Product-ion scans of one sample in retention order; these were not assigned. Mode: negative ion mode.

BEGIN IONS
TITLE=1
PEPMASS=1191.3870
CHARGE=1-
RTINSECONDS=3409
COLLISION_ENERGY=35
427.3636 69
453.3614 100
529.3317 31
579.5729 35
589.1737 25
593.0771 57
594.3257 36
603.2452 75
636.4210 42
859.8666 35
1028.1044 39
1046.2170 10
1147.6387 16
END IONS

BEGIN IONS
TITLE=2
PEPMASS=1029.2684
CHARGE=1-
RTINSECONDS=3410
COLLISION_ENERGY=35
557.4209 52
559.0798 66
761.0867 85
984.9268 63
985.5342 81
1001.7017 100
END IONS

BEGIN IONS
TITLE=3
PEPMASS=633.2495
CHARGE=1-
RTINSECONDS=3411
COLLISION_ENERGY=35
589.2317 100
615.2386 2
END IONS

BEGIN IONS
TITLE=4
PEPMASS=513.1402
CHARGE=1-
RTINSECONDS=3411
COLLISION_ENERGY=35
145.0164 1
162.9763 32
164.0565 20
185.1303 1
187.1109 4
226.9713 1
289.0462 1
294.0811 1
325.1216 6
326.2474 13
349.2198 56
350.1264 100
368.1185 4
410.2841 2
469.1628 5
470.2488 43
495.3857 1
496.5172 1
END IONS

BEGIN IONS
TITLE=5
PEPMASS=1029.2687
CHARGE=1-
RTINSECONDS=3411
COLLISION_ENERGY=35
361.0037 13
623.9547 25
719.1321 11
805.1025 11
849.8950 12
943.5089 35
961.3219 48
968.4723 26
985.4667 100
END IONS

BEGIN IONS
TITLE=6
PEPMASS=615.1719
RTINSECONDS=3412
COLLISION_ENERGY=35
270.9821 1
307.1748 19
323.1287 1
325.1698 7
349.1099 6
367.2020 1
389.1581 3
425.1921 8
427.2142 40
451.2657 17
453.0411 2
469.1616 100
471.2745 88
492.3210 7
509.3577 15
513.1880 26
527.3665 3
553.2662 17
555.1390 1
571.1313 9
597.3853 2
END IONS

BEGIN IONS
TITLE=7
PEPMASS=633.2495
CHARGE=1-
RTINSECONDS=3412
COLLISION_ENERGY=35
438.2858 1
489.1839 1
546.2910 2
588.8297 4
589.6014 22
590.4658 100
602.5714 2
605.1555 1
613.4068 1
614.3008 1
616.3010 4
END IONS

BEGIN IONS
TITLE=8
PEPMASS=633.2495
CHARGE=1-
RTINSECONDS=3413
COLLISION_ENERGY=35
465.4531 1
589.2908 100
615.2789 2
END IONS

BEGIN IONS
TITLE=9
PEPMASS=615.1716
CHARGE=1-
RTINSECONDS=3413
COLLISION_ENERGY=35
304.9437 2
307.1218 18
325.2281 7
349.1937 8
367.2619 1
369.0630 1
389.2611 5
407.0987 1
425.2473 11
427.2963 42
451.2251 19
453.0896 1
469.3032 100
471.2426 93
492.3874 3
509.3315 17
513.1464 27
553.1475 19
571.3129 9
596.4567 1
597.3842 2
END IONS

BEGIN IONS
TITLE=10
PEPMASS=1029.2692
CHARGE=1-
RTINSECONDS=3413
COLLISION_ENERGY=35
431.3132 4
587.3209 9
591.1980 4
641.7251 21
759.4424 13
824.7323 11
833.4712 2
834.1720 5
853.6099 13
866.4747 12
867.0756 26
905.5569 11
911.3733 18
919.7697 4
943.4409 47
949.3953 100
969.7994 6
985.3010 29
997.6279 30
1010.8206 5
1011.5156 32
END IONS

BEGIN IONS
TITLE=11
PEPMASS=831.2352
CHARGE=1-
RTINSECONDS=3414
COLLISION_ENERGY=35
787.2739 100
END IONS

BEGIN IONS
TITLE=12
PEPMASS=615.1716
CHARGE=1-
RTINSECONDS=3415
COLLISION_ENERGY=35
289.1111 1
305.1520 1
307.1834 18
325.2287 9
349.1226 8
367.2685 2
369.3032 1
389.2718 4
425.1108 11
427.3127 49
451.2552 19
453.2968 1
469.2209 100
471.1359 100
492.3610 2
509.3274 14
513.2134 21
527.1533 1
553.2227 18
555.1733 2
571.0547 6
584.2819 1
597.0615 1
END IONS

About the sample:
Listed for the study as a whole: Petroselinum crispum, blank sample
Acquired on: LTQ-FT (Thermo Fisher Scientific)
Sample: cultivar: Paramount; tissue: shoot; organism: Petroselinum crispum; treatment: cultivation shelf grown, 15N labeled
Study: LC-MS analysis of parsley
